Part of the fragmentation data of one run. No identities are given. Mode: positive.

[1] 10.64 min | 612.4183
612.419 1.000
610.904 0.301
609.990 0.220
609.489 0.215
609.399 0.341
608.757 0.229
584.032 0.220
581.347 0.220
578.383 0.265
492.791 0.278
484.302 0.229
432.662 0.269
320.175 0.211
275.172 0.278
200.947 0.229
188.102 0.251
135.002 0.242
133.986 0.211

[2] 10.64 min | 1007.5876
1007.583 0.232
1005.651 0.097
975.318 0.064
942.609 0.106
941.593 0.375
940.597 0.454
939.744 0.059
939.594 1.000
838.818 0.062
523.616 0.071
522.593 0.133
498.910 0.059
441.289 0.068
351.192 0.063
226.950 0.157
216.922 0.087
205.090 0.087
162.047 0.066

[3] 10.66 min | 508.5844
508.582 1.000
507.037 0.053
506.472 0.062
506.371 0.055
506.320 0.082
505.452 0.054
487.754 0.062
441.299 0.087
440.182 0.053
375.903 0.054
371.192 0.071
371.158 0.060
359.991 0.059
314.751 0.061
303.986 0.055
298.346 0.065
271.330 0.054
158.965 0.062

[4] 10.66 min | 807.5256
807.525 1.000
805.576 0.169
803.479 0.112
777.033 0.147
776.527 0.126
775.486 0.114
696.781 0.112
667.373 0.105
551.286 0.134
535.427 0.097
535.368 0.101
393.261 0.196
339.082 0.097
227.955 0.105
226.950 0.240
198.977 0.205
177.109 0.103
170.049 0.101

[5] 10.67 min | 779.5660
779.556 0.736
778.021 0.193
777.897 0.104
777.535 0.542
777.024 1.000
776.524 0.622
775.500 0.132
760.457 0.109
673.536 0.102
605.569 0.095
523.599 0.115
522.587 0.147
474.370 0.113
364.783 0.096
277.109 0.093
226.952 0.160
198.978 0.117
97.107 0.124

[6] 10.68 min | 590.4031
590.397 1.000
587.930 0.162
579.415 0.105
570.048 0.091
569.718 0.102
569.374 0.109
531.362 0.121
491.338 0.086
479.265 0.102
458.844 0.093
439.293 0.168
388.844 0.118
327.293 0.087
252.871 0.151
238.149 0.089
193.055 0.086
146.118 0.086
142.939 0.086

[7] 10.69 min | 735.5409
735.538 0.524
733.998 0.146
733.948 0.060
733.838 0.075
733.502 0.255
733.002 1.000
732.497 0.351
732.428 0.062
731.797 0.065
731.511 0.082
622.395 0.065
577.343 0.061
494.571 0.071
430.912 0.131
243.945 0.067
226.950 0.113
186.892 0.060
127.042 0.061

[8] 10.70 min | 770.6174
770.612 1.000
767.507 0.193
767.455 0.182
752.601 0.326
736.605 0.205
685.499 0.249
566.885 0.328
498.904 0.230
498.376 0.272
475.389 0.195
474.376 0.295
456.363 0.236
430.918 0.234
362.925 0.337
309.271 0.172
236.149 0.352
226.950 0.736
158.965 0.261

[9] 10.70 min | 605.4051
605.403 1.000
603.450 0.359
602.573 0.099
602.532 0.143
602.484 0.171
584.373 0.102
570.368 0.104
494.274 0.119
493.273 0.119
439.076 0.091
434.261 0.102
381.165 0.117
312.710 0.101
273.093 0.097
228.827 0.119
225.079 0.196
186.137 0.102
177.111 0.091

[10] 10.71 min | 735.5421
735.535 0.658
734.002 0.186
733.504 0.520
733.001 1.000
732.500 0.368
731.582 0.158
731.501 0.168
716.422 0.144
716.110 0.103
713.791 0.109
705.188 0.109
600.984 0.117
595.441 0.121
535.312 0.105
430.913 0.253
226.952 0.235
158.968 0.186
128.964 0.101

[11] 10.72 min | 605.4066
605.403 1.000
603.452 0.334
603.386 0.109
602.465 0.088
602.375 0.071
601.379 0.084
586.636 0.080
585.374 0.073
584.049 0.084
568.431 0.073
538.009 0.079
535.818 0.084
512.756 0.068
493.275 0.131
473.836 0.085
352.809 0.065
336.925 0.092
210.115 0.072

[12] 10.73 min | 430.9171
429.311 0.117
429.216 0.069
428.289 0.076
428.217 0.086
413.172 0.084
388.970 0.065
320.867 0.074
301.178 0.062
292.961 0.064
227.954 0.136
226.995 0.072
226.952 1.000
185.142 0.081
165.088 0.069
158.964 0.139
125.860 0.064
121.030 0.065
110.045 0.067

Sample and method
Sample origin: Cyanobacteria
Mass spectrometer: maXis
Preparation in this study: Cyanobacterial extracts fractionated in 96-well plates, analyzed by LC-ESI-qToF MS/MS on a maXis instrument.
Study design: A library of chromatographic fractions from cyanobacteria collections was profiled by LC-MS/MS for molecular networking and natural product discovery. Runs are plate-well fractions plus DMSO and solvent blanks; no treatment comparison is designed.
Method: LC-ESI-qToF MS/MS, maXis
Dataset: Cyanobacteria
Repository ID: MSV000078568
